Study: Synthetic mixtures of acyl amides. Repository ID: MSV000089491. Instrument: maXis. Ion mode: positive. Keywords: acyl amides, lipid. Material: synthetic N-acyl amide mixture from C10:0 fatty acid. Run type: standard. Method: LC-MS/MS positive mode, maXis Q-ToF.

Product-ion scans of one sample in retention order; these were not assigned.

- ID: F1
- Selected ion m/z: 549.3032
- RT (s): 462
mass	Int. (%)
120.996	5
122.027	17
151.984	9
153.999	6
155.143	9
177.999	10
195.026	4
224.165	8
228.142	4
241.032	23
274.148	100
275.151	15
276.162	18
395.167	12

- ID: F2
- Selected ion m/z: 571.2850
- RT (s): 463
mass	Int. (%)
123.040	4
137.059	4
139.075	3
175.980	3
181.085	4
209.077	3
220.171	3
251.132	3
255.125	3
263.015	7
264.158	23
265.156	5
296.128	19
297.134	5
298.146	17
313.169	4
323.146	3
330.119	34
331.121	9
332.116	2
343.187	4
371.150	5
372.129	12
373.132	2
417.148	61
418.155	14
419.148	7
464.319	2
469.306	6
485.339	4
569.322	3
571.285	100

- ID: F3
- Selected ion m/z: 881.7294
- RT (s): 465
mass	Int. (%)
115.087	10
224.201	23
225.204	3
241.228	5
269.223	28
270.221	5
287.234	100
288.237	16
423.359	11
424.362	3
441.369	95
442.373	29
443.374	4

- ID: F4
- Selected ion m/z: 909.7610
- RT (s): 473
mass	Int. (%)
84.079	7
197.080	5
238.218	59
239.221	8
255.245	5
301.250	98
302.255	19
437.376	19
438.380	4
455.386	100
456.386	26
477.365	30
478.365	7
499.347	17
504.410	9
505.415	4

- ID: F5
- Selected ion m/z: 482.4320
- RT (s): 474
mass	Int. (%)
86.059	6
109.063	3
111.044	3
123.079	4
135.078	3
153.087	3
155.142	10
156.152	13
157.133	9
210.183	3
212.200	100
213.204	18
223.094	3
226.216	28
227.221	8
243.245	3
253.144	4
256.190	7
283.276	11
284.290	3
300.303	15
301.300	3
310.287	78
311.272	37
312.272	11
328.295	35
329.299	12
436.424	5
454.438	29
455.443	17
456.441	3
464.419	10
482.432	8

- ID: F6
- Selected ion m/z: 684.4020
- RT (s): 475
mass	Int. (%)
123.043	13
137.057	5
152.071	8
155.147	4
181.086	8
191.069	5
198.185	7
207.037	4
208.042	27
223.054	23
225.072	16
269.133	6
306.208	7
307.206	5
308.222	12
323.153	5
325.163	5
329.160	9
341.153	4
342.081	26
343.082	6
359.108	54
360.112	14
361.118	7
367.167	5
376.127	8
379.198	12
380.210	8
439.207	4
513.241	48
514.246	18
515.242	7
530.267	100
531.273	30
532.267	18
684.404	46

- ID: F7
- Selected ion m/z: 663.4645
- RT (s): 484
mass	Int. (%)
177.089	1
197.076	2
237.073	1
333.172	1
337.168	1
367.178	1
663.466	100

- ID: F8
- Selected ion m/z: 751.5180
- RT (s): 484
mass	Int. (%)
113.059	2
123.042	9
137.057	3
138.057	1
139.071	1
153.049	2
163.075	2
165.089	1
177.089	2
179.104	1
181.087	4
191.070	2
193.085	1
197.080	2
221.109	2
223.094	2
237.111	2
251.086	2
263.126	2
307.107	2
309.138	2
309.173	2
361.273	2
407.240	2
451.187	2
751.518	100

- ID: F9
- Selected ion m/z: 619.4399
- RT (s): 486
mass	Int. (%)
137.059	1
167.999	1
197.078	1
265.107	1
269.942	1
287.948	1
289.943	1
292.923	1
307.154	1
309.959	1
329.164	1
331.953	1
333.951	1
353.953	1
373.965	1
393.972	2
413.977	1
414.967	1
415.972	1
455.986	3
457.983	1
475.990	3
477.994	4
478.976	1
540.004	10
541.008	1
558.016	3
617.360	1
619.440	100

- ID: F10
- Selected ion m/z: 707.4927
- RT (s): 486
mass	Int. (%)
123.043	1
209.077	1
707.492	100

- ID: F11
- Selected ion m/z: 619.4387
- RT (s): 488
mass	Int. (%)
183.066	1
246.985	1
255.119	1
269.934	1
292.926	1
331.950	1
351.961	1
393.970	2
413.979	2
415.974	1
455.982	1
457.984	1
475.994	2
477.991	4
540.006	9
541.010	1
558.018	4
617.411	1
619.439	100

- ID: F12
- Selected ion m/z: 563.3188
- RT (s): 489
mass	Int. (%)
122.028	5
134.029	4
135.012	13
136.043	16
150.990	4
151.982	7
155.144	6
168.016	5
192.018	6
224.166	8
255.046	21
258.153	5
274.147	67
275.148	10
276.166	5
288.164	100
289.168	16
290.178	14
291.183	4
409.184	14
410.188	4
561.397	16

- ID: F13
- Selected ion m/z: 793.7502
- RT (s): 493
mass	Int. (%)
225.236	4
226.217	26
227.220	3
243.243	69
244.247	9
397.380	100
398.384	25
399.309	10
419.361	26
420.365	6

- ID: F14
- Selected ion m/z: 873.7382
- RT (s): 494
mass	Int. (%)
419.362	73
420.364	19
477.368	100
478.371	27
479.373	4

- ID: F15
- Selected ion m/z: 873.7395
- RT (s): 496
mass	Int. (%)
419.362	66
420.363	14
477.367	100
478.371	28
479.374	6

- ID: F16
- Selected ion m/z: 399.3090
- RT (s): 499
mass	Int. (%)
85.028	4
123.040	4
151.077	4
181.085	11
209.079	4
226.217	40
227.221	7
243.244	27
244.243	5
248.100	3
399.309	100

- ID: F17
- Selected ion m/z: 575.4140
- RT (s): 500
mass	Int. (%)
123.042	9
137.062	3
144.072	3
197.075	3
277.106	3
329.155	5
573.313	3
575.413	100

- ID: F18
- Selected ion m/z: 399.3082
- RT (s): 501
mass	Int. (%)
109.100	5
123.042	8
155.142	10
179.070	5
226.219	38
243.246	13
244.247	5
399.309	100

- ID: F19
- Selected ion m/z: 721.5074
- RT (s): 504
mass	Int. (%)
221.113	3
267.120	2
319.226	2
491.229	2
491.385	15
492.384	6
721.508	100

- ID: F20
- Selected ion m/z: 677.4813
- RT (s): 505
mass	Int. (%)
123.041	1
139.078	1
197.077	1
252.136	1
255.126	1
353.158	2
491.390	1
622.411	1
677.480	100

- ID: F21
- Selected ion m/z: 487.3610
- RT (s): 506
mass	Int. (%)
125.060	2
209.078	3
399.318	2
487.362	100

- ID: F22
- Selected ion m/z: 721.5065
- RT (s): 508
mass	Int. (%)
123.040	9
182.054	5
197.075	7
198.081	5
351.180	5
363.170	6
377.228	5
497.234	6
721.507	100

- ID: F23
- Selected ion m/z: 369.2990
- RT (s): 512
mass	Int. (%)
121.063	5
123.082	7
237.111	12
369.300	100

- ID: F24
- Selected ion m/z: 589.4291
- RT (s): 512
mass	Int. (%)
153.053	3
197.078	2
221.117	3
235.133	4
237.113	2
269.136	2
295.152	4
587.423	3
589.429	100

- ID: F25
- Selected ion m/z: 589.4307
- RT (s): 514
mass	Int. (%)
123.043	6
123.085	2
137.056	3
197.081	4
209.080	2
249.110	2
269.135	4
587.335	2
587.420	3
589.429	100

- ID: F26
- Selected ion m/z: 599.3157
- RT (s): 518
mass	Int. (%)
123.043	20
177.090	6
181.084	5
197.074	8
209.082	12
211.098	5
239.092	5
251.126	5
278.175	6
281.138	5
295.153	9
309.128	6
309.174	6
339.180	6
341.156	5
344.134	28
345.141	6
369.310	5
597.366	6
599.319	100

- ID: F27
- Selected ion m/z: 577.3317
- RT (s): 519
mass	Int. (%)
120.079	6
123.043	5
181.082	3
256.194	6
277.144	5
277.179	3
279.122	4
288.163	11
290.169	4
327.215	3
363.280	5
433.222	4
575.413	100

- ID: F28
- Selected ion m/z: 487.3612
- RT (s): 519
mass	Int. (%)
123.043	3
197.079	4
209.078	4
242.179	4
485.359	4
487.361	100

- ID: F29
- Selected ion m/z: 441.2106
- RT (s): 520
mass	Int. (%)
123.042	100
123.080	47
153.088	42
179.108	42
197.078	78
251.127	43
439.227	61

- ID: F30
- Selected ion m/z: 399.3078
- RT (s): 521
mass	Int. (%)
121.101	5
123.040	13
183.062	5
209.078	7
399.309	100
